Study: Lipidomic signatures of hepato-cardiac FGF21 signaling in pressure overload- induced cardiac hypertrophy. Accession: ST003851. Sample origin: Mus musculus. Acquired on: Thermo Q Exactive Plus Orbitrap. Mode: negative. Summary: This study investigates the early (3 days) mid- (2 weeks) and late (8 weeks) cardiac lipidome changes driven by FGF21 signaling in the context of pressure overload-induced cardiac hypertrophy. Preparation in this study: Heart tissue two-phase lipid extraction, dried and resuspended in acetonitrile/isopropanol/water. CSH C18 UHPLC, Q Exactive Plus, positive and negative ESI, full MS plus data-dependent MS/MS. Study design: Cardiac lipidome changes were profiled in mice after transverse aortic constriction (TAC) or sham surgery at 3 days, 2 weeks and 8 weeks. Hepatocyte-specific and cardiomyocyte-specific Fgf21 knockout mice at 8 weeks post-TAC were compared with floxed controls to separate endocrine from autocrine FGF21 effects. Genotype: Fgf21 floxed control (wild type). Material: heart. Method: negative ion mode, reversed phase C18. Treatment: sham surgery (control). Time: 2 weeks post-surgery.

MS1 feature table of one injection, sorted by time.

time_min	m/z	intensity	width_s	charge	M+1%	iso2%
1.25	543.0464	6.5e4	17	-	-	-
1.25	757.2341	6.4e4	6	-	-	-
1.25	369.0364	6.3e4	11	-	-	-
1.25	271.0212	6.3e4	12	-	-	-
1.26	188.9971	1.7e5	48	-	-	-
1.26	170.9863	1.6e5	34	-	-	-
1.26	209.0036	1.2e5	10	-	-	-
1.26	226.9944	1.2e5	15	-	-	-
1.26	355.0203	1.1e5	11	-	-	-
1.26	264.1607	1.0e5	7	-	-	-
1.26	305.0232	9.6e4	10	-	-	-
1.26	314.8610	9.3e4	16	-	-	-
1.26	245.0041	8.9e4	8	-	-	-
1.26	419.0329	8.6e4	12	-	-	-
1.26	557.3213	8.5e4	7	-	-	-
1.26	487.0208	7.7e4	11	-	-	-
1.26	333.0185	7.6e4	30	-	-	-
1.26	365.0249	7.4e4	7	-	-	-
1.26	467.0142	7.4e4	16	-	-	-
1.26	515.0152	7.4e4	20	-	-	-
1.26	368.9998	7.3e4	17	-	-	-
1.26	455.0144	7.2e4	11	-	-	-
1.26	253.0104	7.1e4	12	-	-	-
1.26	939.6667	7.0e4	3	-	-	-
1.26	164.9957	6.8e4	14	-	-	-
1.26	224.9980	6.8e4	35	-	-	-
1.26	629.0252	6.2e4	4	-	-	-
1.26	269.2125	6.2e4	9	-	-	-
1.26	418.9966	6.2e4	6	-	-	-
1.27	608.3188	1.7e5	7	-	-	-
1.27	530.3026	1.4e5	6	1	27	37
1.27	373.0110	1.1e5	14	-	-	-
1.27	383.0154	1.0e5	12	-	-	-
1.27	248.9991	9.5e4	12	-	-	-
1.27	162.9976	8.3e4	11	-	-	-
1.27	252.9905	7.6e4	7	-	-	-
1.27	450.3595	7.3e4	11	-	-	-
1.27	511.0401	7.2e4	11	-	-	-
1.27	266.9900	6.7e4	35	-	-	-
1.27	569.0239	6.7e4	11	-	-	-
1.27	612.2613	6.4e4	4	-	-	-
1.27	647.0527	6.4e4	14	-	-	-
1.28	241.0102	1.6e5	11	-	-	-
1.28	152.9956	1.2e5	12	-	-	-
1.28	188.0918	1.1e5	9	-	-	-
1.28	220.8868	9.3e4	34	-	-	-
1.28	340.8601	9.2e4	13	-	-	-
1.28	1061.6793	9.0e4	6	1	65	-
1.28	387.0268	8.4e4	13	-	-	-
1.28	189.0072	8.0e4	49	-	-	-
1.28	670.2895	8.0e4	7	-	-	-
1.28	497.0250	7.7e4	11	-	-	-
1.28	287.0127	7.0e4	39	-	-	-
1.28	625.3558	7.0e4	13	-	-	-
1.28	469.0300	6.8e4	11	-	-	-
1.28	185.0021	6.7e4	12	-	-	-
1.28	451.0394	6.6e4	13	-	-	-
1.28	479.0340	6.5e4	12	-	-	-
1.28	517.0313	6.5e4	16	-	-	-
1.28	221.0037	6.4e4	30	-	-	-
1.28	503.0159	6.4e4	11	-	-	-
1.28	397.0311	6.4e4	13	-	-	-
1.29	480.3005	1.8e5	7	1	41	-
1.29	206.9879	1.2e5	35	-	-	-
1.29	343.8534	9.7e4	13	-	-	-
1.29	256.2364	9.4e4	7	-	-	-
1.29	214.9931	8.4e4	18	-	-	-
1.29	501.0367	7.2e4	13	-	-	-
1.29	435.0277	6.3e4	11	-	-	-
1.29	523.0403	6.2e4	9	-	-	-
1.30	400.3439	1.0e5	4	-	-	-
1.30	212.9973	9.7e4	12	-	-	-
1.30	276.9916	6.4e4	9	-	-	-
1.30	539.0352	6.3e4	13	-	-	-
1.30	947.6115	6.2e4	4	-	-	-
1.31	234.9996	9.2e4	14	-	-	-
1.31	230.9880	8.1e4	7	-	-	-
1.31	349.0135	7.8e4	11	-	-	-
1.31	308.9981	7.1e4	13	-	-	-
1.31	653.0449	6.6e4	8	-	-	-
1.32	488.3599	1.0e5	7	-	-	-
1.32	299.2595	9.4e4	8	-	-	-
1.32	295.2281	9.1e4	6	-	-	-
1.32	245.0043	7.9e4	7	-	-	-
1.33	506.3253	8.3e4	7	-	-	-
1.33	405.0171	7.9e4	17	-	-	-
1.33	536.3000	6.7e4	11	-	-	-
1.35	287.9039	2.3e5	39	-	-	-
1.35	332.8273	1.4e5	37	-	-	-
1.35	390.2692	8.2e4	7	-	-	-
1.35	307.9080	7.6e4	4	-	-	-
1.35	381.1964	7.6e4	5	-	-	-
1.35	230.9882	6.7e4	5	-	-	-
1.37	592.3629	1.1e5	11	-	-	-
1.38	584.3578	9.7e4	7	-	-	-
1.38	283.7818	6.3e4	24	-	-	-
1.42	450.3596	1.8e5	7	-	-	-
1.42	402.8814	7.1e4	25	-	-	-
1.43	524.3363	1.9e5	7	1	30	-
1.43	200.8508	1.7e5	25	-	-	-
1.44	684.4102	1.2e5	7	1	37	-
1.49	456.8331	7.5e4	27	-	-	-
1.49	157.8997	6.7e4	27	-	-	-
1.50	219.8323	1.4e5	27	-	-	-
1.50	199.8638	8.1e4	25	-	-	-
1.51	217.8777	6.7e4	24	-	-	-
1.57	466.2944	6.6e4	6	-	-	-
1.60	242.9057	8.0e4	25	-	-	-
1.61	401.1431	1.4e5	6	1	25	-
1.61	260.8991	1.2e5	25	-	-	-
1.61	417.8764	9.0e4	22	1	40	-
1.61	300.7845	8.5e4	18	-	-	-
1.64	197.8558	8.4e4	29	-	-	-
1.65	234.8196	7.5e4	18	-	-	-
1.65	299.7767	7.3e4	23	-	-	-
1.66	202.8621	7.9e4	26	-	-	-
1.67	256.9065	2.1e5	25	-	-	-
1.71	161.9124	1.2e5	25	-	-	-
1.71	377.1433	6.6e4	7	-	-	-
1.71	324.8946	6.2e4	23	-	-	-
1.72	401.8813	2.3e5	26	-	-	-
1.72	212.9973	6.2e4	8	-	-	-
1.74	652.3839	1.1e5	14	-	-	-
1.74	216.8455	7.4e4	38	-	-	-
1.75	229.8612	1.3e5	29	-	-	-
1.76	245.0041	7.2e4	11	-	-	-
1.76	459.0276	6.8e4	13	-	-	-
1.77	406.1456	7.6e4	6	-	-	-
1.77	421.0125	6.2e4	12	-	-	-
1.78	224.9981	6.8e4	25	-	-	-
1.79	508.3312	1.8e5	8	-	-	-
1.79	819.2170	1.1e5	9	-	-	-
1.79	194.9879	8.9e4	29	-	-	-
1.79	230.9882	7.9e4	16	-	-	-
1.79	365.0246	7.6e4	9	-	-	-
1.79	497.0246	7.2e4	22	-	-	-
1.79	593.0435	6.9e4	24	-	-	-
1.79	392.8387	6.9e4	13	-	-	-
1.79	445.0122	6.3e4	24	-	-	-
1.80	682.3403	2.3e5	8	1	40	-
1.80	636.3502	1.3e5	9	-	-	-
1.80	820.2155	1.2e5	8	1	48	-
1.80	413.0258	6.3e4	12	-	-	-
1.81	314.8610	1.0e5	10	-	-	-
1.81	558.3337	9.7e4	8	-	-	-
1.81	487.0207	8.4e4	27	-	-	-
1.81	245.0041	8.1e4	4	-	-	-
1.82	289.0118	7.9e4	22	-	-	-
1.82	358.8484	7.7e4	15	-	-	-
1.82	301.9560	6.9e4	13	-	-	-
1.82	565.0490	6.2e4	25	-	-	-
1.83	472.3648	1.9e5	9	-	-	-
1.83	283.2646	1.4e5	9	-	-	-
1.84	594.3786	2.5e5	8	1	36	-
1.84	162.9976	9.4e4	23	-	-	-
1.86	564.3315	1.3e5	16	1	29	-
1.86	402.8815	7.0e4	7	-	-	-
1.87	456.1617	2.3e5	6	1	25	-
1.87	219.8323	1.2e5	9	-	-	-
1.87	570.1389	9.4e4	6	1	46	-
1.87	283.7818	8.1e4	7	-	-	-
1.88	327.2337	2.4e5	6	1	23	-
1.90	401.8813	2.5e5	7	-	-	-
1.91	200.8507	1.5e5	9	-	-	-
1.91	277.8749	9.7e4	7	-	-	-
1.92	183.8551	6.2e4	28	-	-	-
1.93	327.1276	6.8e4	4	-	-	-
1.93	299.7768	6.6e4	4	-	-	-
1.93	220.8868	6.1e4	18	-	-	-
1.96	212.9973	9.7e4	13	-	-	-
1.96	456.8332	8.7e4	32	-	-	-
1.96	413.0059	6.9e4	24	-	-	-
1.96	249.0156	6.7e4	12	-	-	-
1.96	345.0185	6.1e4	9	-	-	-
1.97	291.0076	1.4e5	19	-	-	-
1.97	305.0233	9.6e4	10	-	-	-
1.97	405.0174	8.9e4	13	-	-	-
1.97	186.9979	8.8e4	11	-	-	-
1.97	245.0042	7.9e4	14	-	-	-
1.97	223.0195	7.2e4	10	-	-	-
1.97	391.0025	6.9e4	23	-	-	-
1.97	417.0174	6.9e4	26	-	-	-
1.97	451.0393	6.8e4	23	-	-	-
1.97	551.0336	6.8e4	11	-	-	-
1.97	369.0361	6.5e4	9	-	-	-
1.97	579.0281	6.3e4	10	-	-	-
1.97	509.0245	6.2e4	23	-	-	-
1.99	383.0156	9.9e4	10	-	-	-
1.99	387.0269	8.3e4	11	-	-	-
1.99	267.0065	7.5e4	35	-	-	-
1.99	561.0373	6.8e4	12	-	-	-
1.99	463.0227	6.7e4	11	-	-	-
2.00	351.0091	1.1e5	23	-	-	-
2.00	212.9973	1.1e5	4	-	-	-
2.00	337.0301	9.9e4	10	-	-	-
2.00	192.9885	9.0e4	10	-	-	-
2.00	529.1208	8.9e4	4	-	-	-
2.00	469.0297	7.9e4	10	-	-	-
2.00	465.0182	7.8e4	11	-	-	-
2.00	315.0079	7.5e4	16	-	-	-
